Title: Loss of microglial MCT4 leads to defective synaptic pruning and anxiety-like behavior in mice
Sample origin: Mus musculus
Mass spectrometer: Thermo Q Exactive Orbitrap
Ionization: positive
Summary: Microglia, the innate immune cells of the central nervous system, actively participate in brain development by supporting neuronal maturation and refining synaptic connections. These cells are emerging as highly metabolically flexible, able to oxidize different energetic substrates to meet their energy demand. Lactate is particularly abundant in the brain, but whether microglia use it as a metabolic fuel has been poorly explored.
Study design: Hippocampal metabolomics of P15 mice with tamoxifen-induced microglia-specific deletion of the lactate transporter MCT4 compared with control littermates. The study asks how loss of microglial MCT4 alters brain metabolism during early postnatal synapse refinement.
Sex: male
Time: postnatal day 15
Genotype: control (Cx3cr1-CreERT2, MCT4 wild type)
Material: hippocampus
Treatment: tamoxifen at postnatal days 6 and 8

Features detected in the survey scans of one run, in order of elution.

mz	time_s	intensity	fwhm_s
837.620	162	1.3e4	20
81.505	162	1.3e4	28
274.873	162	9.8e3	5
830.571	162	9.7e3	24
84.284	162	9.6e3	13
90.177	162	9.0e3	29
87.399	162	8.7e3	9
108.081	162	8.6e3	4
424.342	162	8.5e3	8
81.617	162	8.3e3	14
796.585	162	8.1e3	14
84.731	162	7.6e3	17
369.352	162	7.5e3	5
156.042	162	7.5e3	3
411.741	162	7.2e3	4
81.392	162	7.1e3	27
375.215	162	6.5e3	6
359.241	162	6.4e3	9
796.526	162	6.2e3	5
718.576	162	6.2e3	27
85.505	162	5.6e3	6
824.556	162	5.4e3	7
518.322	162	5.4e3	12
452.278	162	5.0e3	6
720.555	162	4.7e3	15
794.606	162	4.6e3	19
147.978	162	4.5e3	4
208.016	162	4.5e3	11
85.169	162	4.4e3	4
115.070	162	4.3e3	6
466.330	162	4.0e3	12
87.510	162	3.9e3	19
792.591	162	3.9e3	4
420.405	162	3.7e3	3
87.174	162	3.5e3	4
136.048	162	3.3e3	3
836.546	162	3.2e3	12
410.849	162	3.0e3	5
806.510	162	2.8e3	8
744.494	162	2.7e3	6
86.950	162	2.6e3	20
547.529	162	2.6e3	6
494.810	162	2.6e3	14
766.572	162	2.3e3	8
528.309	162	5.9e3	5
566.542	162	2.4e3	7
101.067	163	3.2e3	10
790.621	163	7.8e3	21
842.562	163	4.9e3	12
774.601	163	4.0e3	19
769.590	163	3.2e3	6
819.573	163	2.9e3	12
110.020	164	8.7e4	3
497.344	164	6.3e4	12
84.619	164	2.8e4	14
736.577	164	2.1e4	30
84.057	164	1.9e4	4
805.558	164	9.9e3	9
565.539	164	9.6e3	7
839.636	164	9.0e3	12
703.576	164	7.6e3	14
140.986	164	7.4e3	17
771.565	164	6.9e3	15
831.573	164	5.6e3	23
756.550	164	5.3e3	25
125.000	164	3.9e3	5
81.729	164	3.8e3	10
772.585	164	3.2e3	13
760.677	164	3.1e3	19
410.733	164	3.0e3	7
709.548	164	2.8e3	17
92.732	164	2.8e3	5
179.064	164	2.4e3	7
850.559	165	4.1e3	13
719.579	165	4.0e3	10
221.994	165	2.7e3	15
165.983	165	2.4e3	11
496.340	165	2.2e5	11
766.539	165	1.1e5	16
153.139	165	7.0e4	13
740.523	165	3.5e4	16
840.555	165	2.6e4	10
338.342	165	1.1e4	3
356.353	165	6.3e3	2
178.991	165	5.3e3	24
342.337	165	5.3e3	3
814.630	165	5.1e3	24
185.984	165	4.9e3	21
84.395	165	3.6e3	4
144.988	165	3.4e3	11
87.836	165	3.4e3	3
546.525	165	3.3e3	8
354.337	165	3.0e3	3
313.274	165	2.9e3	3
84.066	165	2.8e3	6
534.296	165	2.6e3	14
791.625	165	2.3e3	7
85.281	165	2.3e3	7
73.029	166	1.9e4	15
83.058	166	1.6e4	9
74.097	166	1.5e4	27
132.003	166	3.5e3	5
74.071	166	3.1e4	5
106.951	166	8.2e3	5
101.074	166	3.2e3	3
206.886	166	3.2e3	5
129.536	166	2.7e3	9
138.058	166	2.7e3	14
764.524	167	1.1e5	16
84.945	167	5.9e3	8
85.169	167	5.1e3	10
85.505	167	4.8e3	6
92.732	167	2.4e3	6
85.057	167	2.4e3	5
110.020	167	8.5e4	2
111.519	167	3.2e4	14
841.558	167	1.2e4	12
428.270	167	3.6e3	4
85.067	167	3.4e3	29
256.264	168	2.1e5	2
297.290	168	1.7e4	2
114.055	168	4.0e3	16
224.989	168	4.3e3	11
87.836	168	3.9e3	3
84.395	168	2.9e3	2
790.539	169	8.7e4	16
765.527	169	4.9e4	16
610.185	169	3.1e4	10
136.062	169	8.4e3	38
478.293	169	3.1e3	7
81.729	169	2.6e3	5
85.057	169	2.4e3	4
265.253	169	4.4e4	3
247.242	169	1.5e4	2
70.568	169	9.1e3	2
142.123	169	2.7e3	7
88.112	169	2.7e3	7
395.368	169	2.4e3	3
105.042	170	1.4e5	3
84.058	170	2.0e4	5
90.977	170	8.5e3	4
73.029	170	2.1e4	5
87.836	170	3.8e3	5
786.505	171	2.8e3	12
528.309	172	6.9e3	5
267.269	172	6.1e3	4
84.284	172	5.1e3	2
84.945	172	4.6e3	2
78.503	172	2.9e3	4
85.057	172	2.4e3	5
558.320	172	7.5e3	4
179.093	173	2.9e3	4
84.057	173	1.2e4	2
84.508	174	4.1e4	8
791.542	174	4.0e4	16
110.522	174	5.9e3	4
87.399	174	4.8e3	8
308.295	174	4.5e3	2
85.169	174	3.9e3	2
85.505	174	3.2e3	8
87.175	174	2.5e3	9
81.729	174	2.5e3	4
87.510	174	2.3e3	4
798.542	174	2.7e4	3
777.563	174	1.8e4	34
411.363	174	1.6e4	4
848.558	174	1.1e4	3
226.180	174	1.1e4	2
84.284	174	6.0e3	7
228.196	174	5.4e3	2
393.352	174	4.9e3	3
760.643	174	4.7e3	5
84.945	174	4.3e3	4
737.580	174	3.6e3	5
83.168	174	3.0e3	5
494.810	174	2.5e3	4
806.509	174	2.3e3	3
762.509	175	7.9e3	11
284.295	175	4.3e3	6
744.495	175	2.3e3	8
74.071	175	3.8e4	2
383.331	175	1.7e4	5
73.029	175	1.6e4	3
84.058	175	1.4e4	2
381.316	175	6.8e3	3
211.132	175	2.6e3	15
342.337	176	4.8e3	5
152.047	176	2.3e3	9
69.045	176	6.4e4	3
84.067	176	3.0e3	2
270.279	177	6.5e4	2
85.393	177	5.9e3	10
494.327	177	3.8e3	3
83.168	177	3.3e3	3
84.395	177	2.6e3	4
228.196	178	2.0e4	2
84.057	178	1.6e4	2
244.191	178	1.2e4	2
226.180	178	1.1e4	2
836.522	178	9.8e3	8
